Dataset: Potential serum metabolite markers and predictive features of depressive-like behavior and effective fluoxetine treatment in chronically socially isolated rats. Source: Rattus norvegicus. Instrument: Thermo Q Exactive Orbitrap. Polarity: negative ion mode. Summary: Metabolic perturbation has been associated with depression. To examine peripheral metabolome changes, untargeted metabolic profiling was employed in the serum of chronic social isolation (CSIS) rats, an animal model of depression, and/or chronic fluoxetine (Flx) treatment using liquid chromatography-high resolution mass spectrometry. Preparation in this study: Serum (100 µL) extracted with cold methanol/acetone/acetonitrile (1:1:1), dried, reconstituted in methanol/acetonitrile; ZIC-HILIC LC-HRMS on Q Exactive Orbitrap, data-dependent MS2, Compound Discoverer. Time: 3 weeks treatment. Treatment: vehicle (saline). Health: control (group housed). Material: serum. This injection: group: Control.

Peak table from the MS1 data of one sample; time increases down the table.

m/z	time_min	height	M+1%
337.0387	7.92	7.3e4	-
434.0221	7.92	6.6e4	-
73.0296	7.92	6.5e4	-
94.9816	7.92	5.1e4	-
162.8949	7.92	4.5e4	-
243.9681	7.92	4.4e4	-
203.0376	7.92	2.5e4	-
134.0009	7.92	2.5e4	-
144.9246	7.92	1.9e4	-
94.0055	7.92	1.9e4	-
146.0187	7.92	1.6e4	-
115.9221	7.92	1.5e4	-
526.2939	7.97	5.1e5	26
119.0362	7.97	2.8e5	-
528.3098	7.97	2.1e5	-
506.3257	7.97	1.5e5	-
160.0414	7.97	1.4e5	-
504.3094	7.97	1.4e5	-
494.3253	7.97	1.3e5	-
144.1041	7.97	1.1e5	-
155.8753	7.97	1.1e5	-
188.0935	7.97	1.0e5	-
178.8813	7.97	8.2e4	-
508.3406	7.97	6.9e4	-
387.2866	7.97	5.3e4	-
122.9771	7.97	4.5e4	-
113.0006	7.97	2.7e4	-
182.0468	7.97	2.0e4	-
165.0313	7.97	1.9e4	-
233.0669	7.97	1.9e4	-
201.0234	7.97	1.8e4	-
115.0221	7.97	1.7e4	-
303.2330	7.97	1.5e4	-
110.0010	7.97	1.5e4	-
163.0259	7.97	1.4e4	-
132.8691	8.03	4.9e5	-
153.0316	8.03	4.5e5	-
346.0813	8.03	4.5e5	-
597.3047	8.03	3.6e5	36
258.0566	8.03	2.5e5	-
